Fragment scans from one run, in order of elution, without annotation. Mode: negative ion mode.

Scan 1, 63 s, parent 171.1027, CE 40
59.0139 33
171.1029 100

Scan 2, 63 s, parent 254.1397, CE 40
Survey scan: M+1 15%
109.0518 3
167.0720 6
180.0669 18
197.0709 4
201.0716 18
202.0788 100
203.0868 76
254.1405 12

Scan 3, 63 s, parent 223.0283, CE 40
52.0256 4
59.0135 4
61.9884 5
74.9908 10
75.9897 3
93.0014 10
94.0009 4
149.0103 5
150.0099 9
162.1347 3
166.7903 4
201.0713 17
202.0788 100
203.0866 75
207.9962 4

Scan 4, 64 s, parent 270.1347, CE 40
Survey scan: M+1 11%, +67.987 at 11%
72.9932 4
89.0378 4
201.0715 24
202.0788 100
202.1028 5
203.0870 73
223.1336 4
270.1353 11

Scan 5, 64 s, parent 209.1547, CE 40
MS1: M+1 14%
61.9886 4
121.0295 17
201.0721 17
202.0788 100
203.0871 83
209.1548 57

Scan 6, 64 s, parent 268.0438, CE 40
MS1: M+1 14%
61.9884 9
83.0239 3
97.1138 3
110.0884 3
116.9283 4
139.0765 58
183.0662 100
201.0713 19
202.0788 74
203.0866 68
268.0433 10

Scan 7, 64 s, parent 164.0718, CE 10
75.9250 20
164.0710 100

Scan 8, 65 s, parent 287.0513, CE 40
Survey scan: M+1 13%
51.0236 5
201.0722 20
202.0558 7
202.0788 100
203.0866 73
205.0484 99
274.2124 3
287.0512 26

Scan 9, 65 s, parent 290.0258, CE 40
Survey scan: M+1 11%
61.9883 71
98.0031 4
120.9259 3
201.0709 23
202.0557 6
202.0788 100
203.0871 80
205.0482 33
290.0254 19

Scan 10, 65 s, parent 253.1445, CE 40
166.0865 3
201.0721 23
202.0788 100
202.1025 4
203.0871 68
209.1546 28

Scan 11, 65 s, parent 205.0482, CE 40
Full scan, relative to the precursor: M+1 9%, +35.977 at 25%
50.0333 3
61.9886 10
62.9447 3
97.1332 3
155.0686 3
201.0718 20
202.0788 100
203.0867 81
205.0481 64

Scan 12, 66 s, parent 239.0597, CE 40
59.0140 2
61.9885 2
74.9909 6
91.0220 10
93.0017 5
116.9287 5
149.0099 5
157.0869 3
194.9060 4
195.1394 1
201.0709 9
202.0788 46
203.0867 39
206.9978 2
222.9996 2
223.0078 2
223.0286 100
223.0566 3

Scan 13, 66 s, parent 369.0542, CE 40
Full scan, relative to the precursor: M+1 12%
61.9884 6
201.0708 20
202.0557 7
202.0788 100
203.0867 76
205.0481 39
287.0509 23

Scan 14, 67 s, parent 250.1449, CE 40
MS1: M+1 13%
61.9885 14
73.0412 3
84.9913 3
195.9302 3
201.0712 23
202.0788 100
203.0869 74
250.1452 42

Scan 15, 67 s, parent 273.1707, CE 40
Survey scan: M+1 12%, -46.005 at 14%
116.0111 3
116.9286 5
129.0920 4
134.8819 3
201.0720 22
202.0788 100
203.0869 79
259.1631 3
273.1694 20

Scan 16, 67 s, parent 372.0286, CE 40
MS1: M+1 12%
53.9651 3
61.9883 19
83.0037 3
171.0786 3
201.0713 20
202.0788 100
203.0866 78
205.0492 10
290.0273 15

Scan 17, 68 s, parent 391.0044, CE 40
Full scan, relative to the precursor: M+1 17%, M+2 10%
61.9886 7
201.0721 21
202.0788 100
203.0872 77
271.0762 23
362.2142 3
391.0042 64

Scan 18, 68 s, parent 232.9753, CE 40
59.0139 52
178.1560 4
188.9849 4
201.0712 21
202.0788 100
203.0868 76
214.9141 12

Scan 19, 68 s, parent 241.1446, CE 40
61.9884 7
65.0505 4
65.0745 4
74.9908 4
104.9028 3
139.0765 6
159.1130 4
181.0095 4
183.0670 11
197.1540 8
201.0715 23
202.0788 100
203.0867 87
225.0263 28

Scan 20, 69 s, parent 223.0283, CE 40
60.0168 4
74.9908 14
91.9764 3
93.0012 13
94.0010 6
97.9788 4
139.1257 4
149.0099 6
150.0101 8
201.0712 24
202.0559 8
202.0788 100
203.0865 86
207.9972 7

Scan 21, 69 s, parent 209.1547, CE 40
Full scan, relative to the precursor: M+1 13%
61.9884 5
121.0293 16
182.9438 4
201.0707 20
202.0788 100
203.0865 69
209.1546 48

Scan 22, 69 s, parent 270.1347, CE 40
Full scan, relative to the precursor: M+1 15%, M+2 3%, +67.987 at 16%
85.1062 3
138.0683 5
201.0712 15
202.0788 100
202.1024 5
203.0527 4
203.0866 80
270.1339 8

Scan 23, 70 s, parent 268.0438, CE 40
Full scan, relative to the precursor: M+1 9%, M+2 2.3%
61.9883 8
139.0764 37
179.0576 3
183.0663 55
201.0712 19
202.0788 100
203.0868 76
268.0457 5

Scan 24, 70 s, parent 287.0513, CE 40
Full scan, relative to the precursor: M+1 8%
201.0708 23
202.0788 100
203.0867 72
205.0488 31
287.0534 7

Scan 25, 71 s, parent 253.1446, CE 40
102.1329 3
201.0724 22
202.0788 100
203.0870 71
209.1552 22
237.8574 3

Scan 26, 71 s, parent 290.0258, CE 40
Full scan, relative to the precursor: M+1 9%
61.9884 16
154.1382 3
201.0717 24
202.0788 100
203.0869 70

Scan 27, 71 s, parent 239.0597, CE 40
59.0139 3
61.9886 4
74.9907 7
91.0222 9
93.0015 6
116.9289 4
149.0100 6
194.9071 2
201.0312 1
201.0717 8
202.0788 40
203.0872 31
206.9984 2
223.0076 2
223.0285 100

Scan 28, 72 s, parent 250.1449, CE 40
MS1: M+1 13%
61.9885 17
67.9471 3
140.0860 3
148.0171 4
201.0720 21
202.0788 100
203.0870 75
212.0010 4
250.1450 47

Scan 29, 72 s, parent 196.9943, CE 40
76.9701 24
115.0401 15
154.9482 20
178.9839 100
196.9941 28

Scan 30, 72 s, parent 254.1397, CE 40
167.0715 8
180.0678 19
201.0719 26
202.0788 100
203.0870 81
210.1592 5
248.8824 4
254.1420 10

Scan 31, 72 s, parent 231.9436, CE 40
59.0137 4
61.9884 39
146.9657 17
162.9860 3
201.0719 24
202.0788 100
203.0865 83

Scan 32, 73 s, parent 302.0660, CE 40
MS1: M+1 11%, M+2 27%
55.9077 5
77.9906 4
108.9928 3
201.0716 24
202.0788 100
203.0873 83

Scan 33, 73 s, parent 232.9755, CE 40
59.0139 43
104.8460 3
165.0636 3
178.8833 3
188.9868 4
201.0719 23
202.0788 100
203.0868 80
214.9138 15

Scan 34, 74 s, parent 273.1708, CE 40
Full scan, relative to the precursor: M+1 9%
115.0764 4
201.0709 21
202.0788 100
203.0869 77
220.0751 4
273.1709 11

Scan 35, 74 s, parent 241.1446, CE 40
61.9886 9
159.1141 4
197.1570 5
201.0719 27
202.0788 100
203.0871 76
225.0263 29

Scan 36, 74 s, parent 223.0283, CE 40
61.9883 4
62.0647 3
74.9909 7
75.9903 3
93.0013 13
149.0096 6
150.0104 7
201.0714 24
202.0560 6
202.0788 100
203.0866 75
207.9972 7

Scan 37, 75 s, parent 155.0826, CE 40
52.9529 96
62.0109 100

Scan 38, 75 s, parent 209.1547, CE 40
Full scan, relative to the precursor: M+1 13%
61.9882 4
121.0299 11
201.0714 23
202.0788 100
203.0869 81
209.1550 46

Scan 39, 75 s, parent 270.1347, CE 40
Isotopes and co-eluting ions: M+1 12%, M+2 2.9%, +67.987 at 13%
76.0517 4
107.8664 4
138.0691 5
183.0678 5
201.0712 27
202.0788 100
203.0872 88
270.1362 8

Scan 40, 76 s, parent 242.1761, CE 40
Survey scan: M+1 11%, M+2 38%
61.9885 7
103.0450 2
112.0291 3
201.0719 21
202.0788 100
203.0867 78
225.1500 5
242.1770 15

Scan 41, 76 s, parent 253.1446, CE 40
59.0758 3
72.9243 3
77.9437 2
105.9737 3
201.0715 21
202.0788 100
203.0868 94
209.1548 24

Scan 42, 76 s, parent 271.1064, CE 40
82.9436 2
134.0477 8
201.0710 18
202.0788 100
203.0868 89
264.2483 3

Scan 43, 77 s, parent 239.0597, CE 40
59.0140 3
61.9885 2
74.9908 5
91.0220 9
93.0014 5
149.0097 4
181.8955 1
195.1391 2
201.0714 11
202.0788 45
203.0869 41
206.9984 2
223.0066 2
223.0282 100
223.0568 3

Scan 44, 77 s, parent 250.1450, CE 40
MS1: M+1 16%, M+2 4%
61.9886 5
96.8549 3
162.0278 3
201.0718 30
202.0788 100
203.0867 85
227.7714 3
250.1445 42

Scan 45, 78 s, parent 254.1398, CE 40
167.0717 6
180.0674 12
201.0724 22
202.0788 100
203.0872 73
204.0171 3
254.1409 7

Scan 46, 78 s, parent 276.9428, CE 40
64.0049 5
108.9590 4
176.9300 16
194.9409 10
201.0717 23
202.0788 100
203.0870 90

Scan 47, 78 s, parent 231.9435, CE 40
61.9884 52
63.9841 4
146.9662 16
201.0721 19
202.0788 100
203.0868 86

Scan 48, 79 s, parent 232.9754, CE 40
59.0140 60
122.9621 5
188.9850 6
201.0718 25
202.0788 100
203.0871 84
214.9151 20

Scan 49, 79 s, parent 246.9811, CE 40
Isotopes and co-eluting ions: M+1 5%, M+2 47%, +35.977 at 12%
59.0139 24
141.0173 8
201.0715 20
202.0788 100
203.0868 83

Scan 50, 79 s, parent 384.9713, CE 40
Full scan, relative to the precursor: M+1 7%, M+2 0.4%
201.0711 20
202.0788 100
203.0869 79
206.1433 4
211.9516 4
368.1431 4

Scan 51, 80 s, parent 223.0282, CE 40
61.9885 5
74.9908 9
93.0013 7
149.0098 6
150.0092 6
201.0725 22
202.0788 100
203.0872 59
207.9970 6

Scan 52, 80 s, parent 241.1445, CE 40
61.9885 8
197.1561 5
201.0723 19
202.0788 100
203.0870 72
225.0256 30

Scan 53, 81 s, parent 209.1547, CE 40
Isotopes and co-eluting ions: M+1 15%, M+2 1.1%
51.0497 4
61.9884 5
77.9011 4
120.0220 6
121.0299 15
201.0715 25
202.0788 100
203.0871 77
209.1548 54

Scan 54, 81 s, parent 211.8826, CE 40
59.9230 1
61.9885 5
63.9625 4
64.9704 5
126.9051 100
141.0018 3
148.1131 1
159.8660 1
195.0260 2
199.0813 1
201.0717 8
202.0788 38
203.0873 29
211.8829 7

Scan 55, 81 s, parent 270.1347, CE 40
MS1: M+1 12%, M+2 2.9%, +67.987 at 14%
85.1214 4
138.0684 4
200.1561 3
201.0718 19
202.0788 100
202.1029 5
203.0869 82
270.1360 10

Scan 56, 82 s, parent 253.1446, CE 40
113.8558 2
160.8826 3
201.0717 20
202.0788 100
203.0874 69
209.1544 24

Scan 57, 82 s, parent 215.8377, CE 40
61.9885 4
126.9050 12
201.0720 26
202.0788 100
203.0866 78
215.8372 14

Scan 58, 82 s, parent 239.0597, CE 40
59.0140 3
61.9885 3
74.9910 6
91.0222 9
93.0015 5
116.9287 3
149.0098 4
194.9070 2
195.1392 3
201.0714 10
202.0788 51
203.0865 40
206.9990 1
223.0000 3
223.0055 2
223.0284 100
223.0566 3

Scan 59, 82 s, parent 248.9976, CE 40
93.0346 5
135.0021 6
178.9924 5
201.0721 20
202.0788 100
202.9770 4
203.0870 81
205.1593 6
216.2424 3
221.0027 14
248.9986 29

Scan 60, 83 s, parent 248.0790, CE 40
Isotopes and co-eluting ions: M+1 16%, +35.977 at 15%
68.0417 4
72.9489 3
83.0333 8
112.0316 33
143.0457 4
156.0486 4
201.0710 25
202.0574 2
202.0788 100
203.0867 86
205.0735 9
248.0795 7

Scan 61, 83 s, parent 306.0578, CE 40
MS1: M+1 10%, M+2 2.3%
61.9885 10
71.9232 3
150.9268 3
192.9935 3
201.0719 21
202.0581 3
202.0788 100
203.0867 90

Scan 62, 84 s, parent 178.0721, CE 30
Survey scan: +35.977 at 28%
75.0092 89
77.3367 40
153.3498 52
178.0728 100

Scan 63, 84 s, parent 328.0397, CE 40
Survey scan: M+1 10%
61.0229 3
61.9884 18
110.0247 4
120.8387 3
126.9765 20
139.1042 2
201.0721 18
202.0788 100
203.0870 74
238.7585 3
243.0611 5
309.8821 3
310.9976 3

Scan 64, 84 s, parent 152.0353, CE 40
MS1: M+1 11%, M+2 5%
50.1108 48
60.0901 52
103.4930 45
124.0406 62
128.6136 49
152.0352 100

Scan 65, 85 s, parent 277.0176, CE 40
61.9884 6
93.0346 43
176.9299 8
192.0658 5
194.9401 8
201.0721 22
202.0788 100
203.0866 76
277.0183 13

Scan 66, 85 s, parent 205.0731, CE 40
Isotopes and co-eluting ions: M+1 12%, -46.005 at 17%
59.0138 5
61.9883 13
103.9088 3
112.0315 8
201.0714 23
202.0582 3
202.0788 100
202.9775 4
203.0865 66

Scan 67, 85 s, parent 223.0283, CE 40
59.0140 4
74.9909 7
93.0012 7
100.9941 3
149.0102 3
150.0107 4
201.0714 19
202.0788 100
202.1028 5
203.0870 66

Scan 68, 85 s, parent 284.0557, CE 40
61.9883 8
80.9010 3
119.9471 3
192.9644 3
201.0718 22
202.0788 100
202.1048 5
203.0869 82

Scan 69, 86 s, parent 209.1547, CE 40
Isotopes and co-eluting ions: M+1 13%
61.9885 4
121.0295 12
124.9096 3
184.9216 3
201.0717 23
202.0788 100
202.0997 2
203.0867 85
209.1545 33

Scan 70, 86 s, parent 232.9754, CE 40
59.0138 34
188.9852 4
201.0723 21
202.0565 2
202.0788 100
203.0871 72
214.9144 12

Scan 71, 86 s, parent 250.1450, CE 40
57.0681 3
61.9886 5
67.9320 2
114.0393 4
201.0714 24
202.0788 100
203.0868 77
250.1455 33

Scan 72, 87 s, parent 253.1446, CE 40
70.0495 2
201.0717 27
202.0788 100
202.1028 6
203.0868 77
209.1549 16

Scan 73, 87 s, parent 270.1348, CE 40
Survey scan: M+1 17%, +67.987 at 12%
138.0693 3
201.0710 26
202.0788 100
203.0872 83
270.1362 7

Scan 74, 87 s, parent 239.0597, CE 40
59.0138 3
74.9910 4
91.0221 11
93.0015 5
116.9292 2
117.9825 2
149.0099 3
154.0645 2
201.0720 14
202.0788 66
203.0866 53
206.9976 2
223.0002 3
223.0063 2
223.0284 100
223.0566 4

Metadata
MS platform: Thermo Orbitrap Exploris 120
Run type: pooled QC
Sample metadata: chromatography: HILIC; Atlantis Premier BEH Z-HILIC Column (2.1 × 100 mm, 1.7 μm); material: Tumor cells
Title: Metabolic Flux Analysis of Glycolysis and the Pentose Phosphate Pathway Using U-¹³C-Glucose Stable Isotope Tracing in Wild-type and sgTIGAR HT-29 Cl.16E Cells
